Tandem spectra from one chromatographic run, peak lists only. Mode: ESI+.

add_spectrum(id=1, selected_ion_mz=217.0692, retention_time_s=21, peakList=[(79.0832, 55), (100.9939, 32), (102.9719, 41), (122.0185, 55), (125.0174, 30), (128.9863, 30), (130.0493, 34), (146.9957, 129), (156.0661, 40), (158.0801, 27), (165.0057, 50), (174.9956, 24), (176.9988, 44), (182.9983, 30), (183.0200, 41), (185.0776, 28), (192.9999, 278), (195.0019, 28), (201.0851, 31), (211.0124, 83), (215.1210, 38), (217.0708, 999)])

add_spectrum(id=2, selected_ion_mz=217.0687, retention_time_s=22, peakList=[(84.9603, 90), (85.0263, 82), (100.9920, 221), (119.0074, 82), (130.0550, 135), (146.9954, 176), (154.9894, 152), (165.0076, 213), (174.9968, 458), (183.0174, 291), (193.0013, 626), (201.0208, 119), (203.9954, 90), (206.9350, 119), (207.0175, 115), (211.0151, 327), (217.0719, 999)])

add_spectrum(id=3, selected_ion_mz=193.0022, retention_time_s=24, peakList=[(84.9619, 88), (90.9474, 106), (115.0239, 124), (119.0002, 102), (128.0152, 99), (128.9875, 81), (135.0416, 226), (139.0039, 56), (146.9793, 155), (147.0319, 71), (148.9272, 88), (148.9775, 88), (151.0022, 67), (153.0365, 71), (163.9792, 187), (164.9451, 39), (164.9845, 152), (165.0103, 127), (170.9065, 67), (174.9941, 406), (176.9805, 71), (183.0187, 173), (184.0192, 159), (188.9965, 56), (193.0007, 999)])

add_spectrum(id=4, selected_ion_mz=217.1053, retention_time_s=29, peakList=[(84.9596, 125), (105.0332, 45), (114.9158, 85), (115.0341, 83), (121.0094, 53), (128.9462, 35), (130.0723, 83), (133.9248, 48), (143.9962, 65), (151.9341, 98), (162.0087, 78), (174.9978, 125), (200.9796, 58), (211.0121, 65), (217.1068, 999)])

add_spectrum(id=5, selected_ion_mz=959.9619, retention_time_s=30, peakList=[(309.9612, 128), (441.6990, 73), (451.4817, 133), (453.9435, 60), (498.2064, 119), (522.9955, 55), (561.6702, 156), (596.4785, 82), (644.7173, 87), (689.8852, 60), (703.6910, 82), (717.5571, 69), (764.8054, 105), (789.8820, 73), (816.5549, 69), (825.9665, 147), (870.9495, 128), (941.9831, 110), (959.9656, 999)])

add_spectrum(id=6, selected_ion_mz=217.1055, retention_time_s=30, peakList=[(84.9618, 62), (119.0264, 57), (125.9863, 34), (128.0700, 80), (129.0724, 70), (131.9289, 28), (165.9292, 59), (168.9760, 75), (170.1131, 129), (172.0154, 46), (174.9859, 49), (182.9693, 77), (198.9503, 54), (214.0615, 65), (217.1039, 999)])

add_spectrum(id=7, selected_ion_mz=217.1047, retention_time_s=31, peakList=[(80.9479, 70), (100.9909, 66), (119.0033, 44), (125.9813, 51), (128.9864, 73), (132.0986, 73), (132.9595, 60), (133.9175, 51), (143.9975, 133), (171.9330, 47), (173.1151, 79), (176.9848, 73), (181.0853, 107), (190.0083, 76), (193.0178, 139), (198.9687, 133), (211.0113, 57), (217.1058, 999)])

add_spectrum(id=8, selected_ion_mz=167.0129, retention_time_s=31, peakList=[(84.9609, 999), (116.9681, 199), (121.0122, 105), (125.9867, 800), (130.9631, 70), (137.9698, 47), (143.9971, 819), (148.9750, 140), (149.0469, 47), (162.0162, 164)])

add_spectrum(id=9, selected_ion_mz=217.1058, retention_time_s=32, peakList=[(129.9764, 52), (131.9300, 92), (147.9880, 98), (151.0024, 104), (151.9349, 73), (162.1007, 76), (170.1236, 137), (177.0088, 92), (193.0027, 58), (193.0405, 67), (194.9817, 55), (195.9630, 92), (212.9540, 46), (217.1053, 999)])

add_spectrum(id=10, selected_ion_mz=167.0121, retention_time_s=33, peakList=[(84.9598, 999), (89.0573, 113), (113.0160, 128), (119.9562, 131), (125.9881, 436), (133.0527, 120), (143.9983, 619), (150.0669, 83), (151.0960, 124), (162.0080, 390)])

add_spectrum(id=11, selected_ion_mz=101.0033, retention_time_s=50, peakList=[(84.9604, 116), (97.0195, 145), (101.0022, 999)])

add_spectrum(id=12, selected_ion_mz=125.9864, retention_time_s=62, peakList=[(84.9594, 999), (102.9579, 65), (102.9703, 102), (112.0092, 59), (125.9851, 76)])

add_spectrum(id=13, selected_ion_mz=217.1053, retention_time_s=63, peakList=[(126.0541, 70), (128.0739, 191), (129.9639, 61), (131.9234, 77), (149.0115, 77), (151.0259, 86), (151.9329, 54), (162.0115, 64), (165.0082, 45), (170.9663, 83), (176.9973, 77), (192.9955, 86), (197.9211, 77), (207.0517, 67), (217.1032, 999)])

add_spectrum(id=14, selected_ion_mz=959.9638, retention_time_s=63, peakList=[(247.9367, 75), (353.4390, 69), (422.8041, 66), (462.9645, 50), (564.7773, 41), (648.7772, 41), (663.9846, 97), (677.9633, 50), (726.2681, 87), (834.7203, 69), (852.6174, 41), (904.5270, 53), (922.0495, 75), (957.9794, 122), (959.9604, 999)])

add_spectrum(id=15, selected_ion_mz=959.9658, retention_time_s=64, peakList=[(394.9529, 103), (413.6658, 47), (609.7574, 43), (702.7206, 77), (795.6499, 73), (811.5476, 60), (845.3730, 80), (852.8875, 73), (885.6454, 47), (959.9642, 999)])

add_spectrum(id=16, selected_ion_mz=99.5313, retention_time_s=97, peakList=[(87.0028, 456), (96.0086, 999)])

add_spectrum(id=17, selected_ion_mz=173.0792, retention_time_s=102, peakList=[(84.9606, 69), (87.0021, 72), (115.9623, 98), (131.0492, 130), (131.9325, 134), (132.0025, 105), (142.9857, 217), (150.0237, 119), (152.0477, 170), (156.1360, 116), (156.9933, 90), (167.0197, 87), (173.0785, 999)])

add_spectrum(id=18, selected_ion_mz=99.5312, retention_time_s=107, peakList=[(87.0026, 381), (87.0889, 212), (96.0082, 999)])

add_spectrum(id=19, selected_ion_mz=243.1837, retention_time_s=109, peakList=[(102.0922, 85), (123.1138, 46), (145.0526, 20), (152.9249, 20), (162.0726, 27), (168.0215, 33), (169.1417, 26), (178.9685, 22), (184.1477, 21), (193.0311, 29), (193.1362, 56), (195.9626, 36), (198.9585, 19), (200.9717, 43), (202.1080, 47), (203.0007, 31), (211.7796, 25), (215.1478, 29), (228.9476, 28), (229.8136, 39), (243.1840, 999)])

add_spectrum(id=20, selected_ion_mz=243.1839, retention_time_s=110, peakList=[(85.0653, 101), (97.1012, 58), (102.0918, 210), (103.0935, 35), (107.9793, 70), (123.1208, 29), (131.0025, 74), (159.9645, 31), (162.9711, 53), (177.9563, 27), (181.9930, 82), (193.1394, 64), (202.0829, 66), (202.1066, 247), (203.1091, 39), (214.0373, 66), (217.8084, 88), (218.0493, 62), (243.1846, 999)])

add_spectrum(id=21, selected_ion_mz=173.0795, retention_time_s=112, peakList=[(115.9594, 101), (131.9339, 149), (132.0035, 254), (149.9719, 140), (150.0116, 631), (151.9847, 136), (152.0167, 61), (162.0760, 48), (173.0775, 999)])

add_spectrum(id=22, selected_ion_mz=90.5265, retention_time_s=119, peakList=[(79.0169, 359), (79.0756, 87), (79.0879, 95), (79.1126, 62), (87.0013, 367), (88.0010, 116), (88.0243, 999)])

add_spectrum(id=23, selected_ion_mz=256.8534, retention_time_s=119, peakList=[(81.0623, 60), (84.0823, 76), (102.0904, 566), (123.1153, 107), (124.1192, 38), (126.9985, 92), (145.0466, 98), (167.0264, 70), (171.0318, 76), (177.0130, 60), (184.1688, 57), (191.9581, 76), (193.1418, 240), (196.9206, 89), (198.0261, 54), (202.1074, 95), (203.1108, 76), (223.8206, 89), (239.0867, 89), (246.9194, 60), (250.9351, 63), (255.1151, 47), (256.8548, 999)])

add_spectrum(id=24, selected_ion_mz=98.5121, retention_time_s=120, peakList=[(79.9801, 130), (82.9784, 189), (82.9991, 213), (87.0039, 999), (96.0092, 940)])

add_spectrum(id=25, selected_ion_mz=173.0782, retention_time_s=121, peakList=[(97.0666, 83), (109.1021, 128), (115.0123, 94), (125.9881, 135), (131.9963, 71), (132.9644, 128), (142.9624, 109), (149.9505, 109), (150.0156, 616), (155.0716, 154), (162.0548, 105), (164.9763, 83), (173.0791, 999)])

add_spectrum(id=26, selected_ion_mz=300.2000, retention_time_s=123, peakList=[(81.0777, 23), (85.0642, 31), (123.1160, 47), (137.0711, 22), (143.0950, 73), (145.0507, 43), (156.1035, 24), (159.0652, 39), (166.1519, 22), (181.9363, 20), (193.1407, 251), (202.1053, 52), (215.7934, 23), (216.1246, 119), (217.1275, 45), (222.9845, 19), (223.0010, 23), (230.1428, 21), (234.1741, 20), (242.1461, 20), (245.1525, 75), (250.1561, 127), (252.2699, 24), (255.0515, 20), (257.0678, 22), (273.9189, 19), (293.7998, 19), (300.1992, 999)])

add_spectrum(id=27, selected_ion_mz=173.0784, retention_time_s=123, peakList=[(104.0089, 77), (127.0722, 81), (131.9004, 92), (131.9312, 66), (131.9837, 73), (132.0062, 305), (133.9272, 55), (142.9846, 95), (146.9925, 118), (149.9381, 140), (150.0197, 158), (155.9737, 88), (156.9657, 51), (173.0791, 999)])

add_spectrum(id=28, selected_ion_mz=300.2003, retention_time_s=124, peakList=[(81.0681, 50), (99.0249, 19), (123.1143, 74), (136.0821, 21), (143.0916, 61), (145.0490, 33), (159.0651, 44), (165.1077, 21), (173.1204, 22), (176.0896, 19), (184.1353, 21), (193.1408, 299), (194.1413, 21), (202.1046, 36), (205.0149, 20), (213.1597, 30), (216.1253, 51), (217.1222, 34), (226.9823, 22), (227.1297, 20), (234.1761, 21), (245.1459, 42), (246.1446, 19), (250.1563, 91), (267.1732, 25), (270.9553, 27), (276.0031, 19), (300.1996, 999)])

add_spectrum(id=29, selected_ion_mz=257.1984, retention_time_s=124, peakList=[(102.0920, 62), (103.9541, 55), (123.0382, 107), (130.1283, 45), (131.1291, 93), (143.0368, 50), (145.0091, 59), (159.0097, 62), (166.9543, 45), (184.9319, 45), (193.1391, 66), (227.0559, 66), (232.9548, 33), (240.1485, 69), (253.9059, 50), (257.1996, 999)])

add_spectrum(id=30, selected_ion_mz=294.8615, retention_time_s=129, peakList=[(81.0681, 317), (102.0245, 267), (102.0861, 237), (123.1184, 505), (143.0967, 554), (145.0448, 297), (146.0503, 317), (161.0110, 267), (163.1179, 277), (189.0830, 297), (193.1400, 959), (202.0729, 257), (202.1101, 831), (203.1126, 416), (204.0604, 208), (216.1069, 297), (216.1244, 554), (217.0863, 218), (218.1157, 356), (223.8210, 999), (231.0835, 208), (234.1810, 267), (239.9379, 208), (242.9627, 228), (250.1580, 771), (279.2382, 208), (293.1373, 208), (293.2143, 247)])

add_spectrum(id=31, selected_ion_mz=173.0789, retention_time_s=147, peakList=[(110.9642, 93), (122.0134, 96), (125.9855, 89), (130.0632, 103), (131.9331, 55), (131.9998, 203), (132.8923, 144), (135.0377, 110), (142.0186, 161), (145.0786, 79), (149.0140, 58), (149.9382, 79), (149.9939, 96), (150.0166, 220), (155.9716, 72), (159.0380, 144), (167.9531, 110), (170.9800, 86), (173.0787, 999)])

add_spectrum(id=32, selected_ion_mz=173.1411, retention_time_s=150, peakList=[(84.0814, 198), (94.0637, 250), (101.0687, 177), (109.0838, 187), (117.0196, 229), (117.0835, 271), (122.0237, 219), (128.1025, 531), (130.0601, 260), (130.0908, 427), (131.0302, 250), (131.9308, 999), (132.0035, 625), (133.9533, 323), (149.9130, 333), (149.9400, 489), (150.0139, 906)])

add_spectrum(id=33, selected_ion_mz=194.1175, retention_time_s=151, peakList=[(108.0764, 118), (115.0729, 131), (117.0808, 280), (129.0818, 194), (135.0436, 290), (140.1071, 76), (149.0150, 138), (150.9357, 86), (151.0835, 86), (151.9499, 66), (152.9296, 83), (152.9553, 90), (159.9713, 121), (162.1434, 107), (167.0056, 73), (169.9593, 69), (169.9769, 86), (170.9432, 69), (171.1193, 128), (171.1461, 111), (171.9753, 48), (174.0742, 59), (175.9185, 69), (177.0215, 48), (177.2254, 59), (194.1149, 999)])

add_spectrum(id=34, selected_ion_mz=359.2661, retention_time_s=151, peakList=[(114.0952, 67), (128.0723, 117), (130.1004, 146), (142.0917, 144), (146.1089, 67), (149.0176, 64), (179.0360, 57), (188.0833, 67), (230.1135, 104), (249.9743, 64), (262.1082, 55), (271.1691, 69), (274.1130, 55), (298.0587, 55), (300.2199, 47), (300.9722, 89), (311.2610, 69), (319.1879, 52), (332.1861, 64), (336.9827, 87), (338.2034, 50), (338.8339, 57), (341.2509, 47), (342.2370, 112), (351.8837, 55), (356.8244, 92), (357.2959, 72), (359.2639, 999)])

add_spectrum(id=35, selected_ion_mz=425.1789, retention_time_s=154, peakList=[(132.0114, 289), (142.0088, 174), (146.0286, 183), (151.9819, 105), (154.0006, 316), (160.0591, 133), (174.0203, 115), (175.0241, 202), (192.0341, 770), (222.9723, 110), (223.0480, 105), (253.0279, 133), (255.9145, 119), (258.1570, 142), (266.1538, 160), (304.1557, 261), (306.0085, 137), (316.0071, 105), (328.0248, 119), (339.2210, 192), (351.0234, 142), (359.0989, 197), (362.9103, 128), (366.0591, 137), (384.7365, 133), (405.0223, 119), (406.2529, 197), (425.1772, 999)])

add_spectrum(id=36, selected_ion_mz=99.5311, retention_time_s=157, peakList=[(78.0015, 191), (87.0029, 999), (88.0243, 213), (94.0393, 205), (96.0140, 220), (97.0282, 418)])

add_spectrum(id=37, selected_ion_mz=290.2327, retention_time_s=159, peakList=[(118.0839, 420), (120.1342, 42), (132.0552, 120), (148.0104, 127), (156.9707, 54), (160.1034, 93), (170.9586, 143), (171.0152, 81), (172.0062, 62), (178.0688, 162), (178.1135, 69), (184.9537, 73), (190.9220, 81), (191.0878, 139), (194.9114, 108), (216.9437, 69), (218.9758, 77), (223.1163, 54), (228.9594, 69), (241.1052, 77), (243.0452, 54), (245.1472, 69), (250.9754, 69), (270.2428, 66), (271.1339, 42), (274.0837, 85), (278.9327, 77), (290.2334, 999)])

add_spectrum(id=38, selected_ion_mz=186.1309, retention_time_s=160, peakList=[(80.9497, 150), (89.0289, 88), (101.0203, 124), (103.0602, 137), (107.0455, 93), (117.9782, 119), (127.0923, 80), (128.0507, 137), (135.9926, 93), (136.9541, 84), (141.1244, 141), (145.1003, 159), (145.1196, 146), (146.1080, 75), (149.0177, 97), (159.0053, 102), (163.1168, 999), (164.1209, 190), (164.9873, 133), (177.0099, 84), (181.1269, 424), (181.9600, 155), (182.1044, 119), (182.1239, 133), (183.0206, 119), (186.1314, 760)])

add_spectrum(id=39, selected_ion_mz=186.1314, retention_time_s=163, peakList=[(75.0260, 148), (98.0588, 71), (107.0548, 84), (117.9812, 124), (125.0302, 87), (127.0945, 84), (140.0055, 54), (145.0622, 91), (145.1091, 161), (147.0730, 101), (157.9749, 108), (163.1146, 999), (164.0916, 71), (164.1165, 172), (164.9879, 84), (169.1165, 101), (174.9774, 161), (181.1227, 131), (186.1292, 710)])

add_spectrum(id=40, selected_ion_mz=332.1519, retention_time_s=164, peakList=[(107.0838, 43), (130.0560, 50), (130.9745, 33), (149.0634, 38), (151.0046, 61), (153.0012, 40), (159.9819, 45), (160.0043, 369), (160.0586, 53), (161.9987, 56), (184.0634, 36), (195.0141, 38), (202.0656, 53), (209.9574, 36), (213.0693, 41), (220.0272, 190), (221.0865, 48), (234.9666, 38), (254.1161, 43), (262.0643, 41), (268.9757, 50), (275.0897, 56), (288.9618, 35), (303.1807, 35), (307.1806, 48), (307.2164, 36), (313.1686, 33), (332.1520, 999)])

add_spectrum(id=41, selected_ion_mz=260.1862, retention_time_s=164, peakList=[(88.0386, 96), (89.0790, 182), (110.0684, 89), (147.0854, 82), (148.0601, 296), (149.0639, 89), (163.0015, 71), (172.0206, 103), (176.9747, 114), (177.0056, 103), (184.9882, 68), (194.9870, 114), (196.9136, 100), (198.0374, 82), (200.1111, 253), (213.9955, 71), (214.1021, 64), (218.0992, 107), (226.0290, 136), (229.0547, 114), (230.9933, 111), (237.0039, 61), (248.8788, 75), (260.1891, 999)])

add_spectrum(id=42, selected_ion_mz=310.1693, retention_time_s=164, peakList=[(81.0326, 39), (85.1004, 26), (112.0400, 43), (115.9585, 36), (120.0126, 97), (136.0451, 26), (137.1151, 22), (137.9786, 29), (138.0217, 959), (139.1116, 37), (169.0630, 34), (173.0118, 37), (187.0889, 36), (193.9864, 83), (197.0013, 44), (198.0436, 945), (199.0418, 59), (208.1115, 41), (211.1648, 47), (214.0626, 29), (230.1662, 36), (231.0970, 40), (242.0086, 37), (264.0312, 26), (266.9639, 29), (281.9762, 50), (308.2117, 30), (310.1679, 999)])

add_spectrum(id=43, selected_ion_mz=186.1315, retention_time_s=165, peakList=[(75.0262, 63), (89.0419, 92), (93.0343, 56), (99.0617, 39), (107.0522, 68), (115.0784, 87), (116.9721, 41), (126.0541, 49), (127.0955, 107), (128.9543, 49), (129.0481, 85), (143.9980, 44), (144.0705, 46), (146.1091, 66), (155.0802, 129), (161.1015, 83), (161.9418, 75), (161.9682, 58), (163.1165, 999), (163.9388, 56), (164.0700, 87), (171.0773, 68), (181.1251, 87), (186.1322, 367)])

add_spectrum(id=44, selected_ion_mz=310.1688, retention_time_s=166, peakList=[(135.1170, 28), (136.0425, 74), (138.0205, 799), (139.0250, 100), (140.0170, 51), (164.0674, 35), (177.1264, 63), (178.9700, 70), (180.0266, 21), (193.9793, 56), (198.0456, 519), (241.9937, 35), (245.0717, 42), (247.1039, 62), (249.1117, 35), (251.1374, 30), (253.1088, 37), (255.0512, 42), (263.0665, 26), (267.0628, 32), (270.2832, 62), (274.0715, 40), (279.0696, 56), (287.1927, 51), (293.2115, 46), (307.0697, 49), (310.1675, 999)])

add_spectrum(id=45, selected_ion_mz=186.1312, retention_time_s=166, peakList=[(75.0270, 173), (125.0326, 283), (127.0751, 147), (127.0940, 336), (140.9945, 109), (141.0929, 79), (142.0887, 113), (145.1079, 324), (145.8325, 128), (151.0504, 106), (161.9418, 83), (161.9749, 102), (163.0046, 147), (163.0517, 98), (163.1152, 999), (163.9426, 68), (177.2206, 143), (179.9640, 117), (181.0173, 128), (181.1062, 121), (181.1217, 211), (181.9511, 87), (182.0152, 53), (186.1302, 758)])

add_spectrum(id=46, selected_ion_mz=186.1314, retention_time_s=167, peakList=[(75.0230, 67), (81.0149, 79), (100.0795, 67), (102.0638, 58), (105.9365, 70), (121.0668, 55), (123.0764, 49), (127.0932, 131), (128.0694, 76), (132.9748, 67), (139.1116, 76), (145.0961, 97), (145.1115, 140), (146.1030, 61), (157.0167, 91), (163.0540, 82), (163.1157, 999), (163.9439, 100), (164.1108, 216), (181.1259, 271), (182.1297, 55), (186.1297, 414)])

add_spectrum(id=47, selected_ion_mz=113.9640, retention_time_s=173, peakList=[(82.0139, 62), (89.9574, 128), (113.9638, 999)])

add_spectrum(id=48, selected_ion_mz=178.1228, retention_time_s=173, peakList=[(91.0594, 52), (97.9866, 62), (119.0497, 98), (131.0010, 81), (140.9998, 81), (143.0989, 65), (152.9686, 68), (153.9448, 62), (155.9762, 111), (156.9938, 65), (158.9578, 81), (159.0083, 55), (159.0775, 98), (178.1240, 999)])

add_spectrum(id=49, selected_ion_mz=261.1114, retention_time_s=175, peakList=[(84.9634, 702), (137.0405, 378), (139.0073, 567), (185.0458, 972), (186.9829, 810), (214.9834, 486), (227.0590, 648), (239.9911, 702), (242.9795, 648), (245.1128, 999), (247.0865, 864)])

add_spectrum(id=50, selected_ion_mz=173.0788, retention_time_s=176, peakList=[(83.0861, 73), (90.9016, 76), (118.9100, 67), (131.9297, 208), (132.0001, 154), (133.9274, 121), (149.9413, 340), (150.0188, 154), (150.8994, 87), (161.9828, 73), (173.0785, 999)])

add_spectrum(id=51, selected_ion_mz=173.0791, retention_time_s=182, peakList=[(99.0038, 58), (109.1016, 125), (119.0018, 52), (131.0299, 97), (131.9299, 109), (131.9492, 85), (131.9831, 61), (132.0052, 264), (148.0332, 67), (149.9404, 437), (150.0149, 714), (151.9333, 70), (167.0203, 73), (169.9514, 82), (173.0784, 999)])

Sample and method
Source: Mus musculus
MS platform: maXis
Study: CalTech murine model autism study
Keywords: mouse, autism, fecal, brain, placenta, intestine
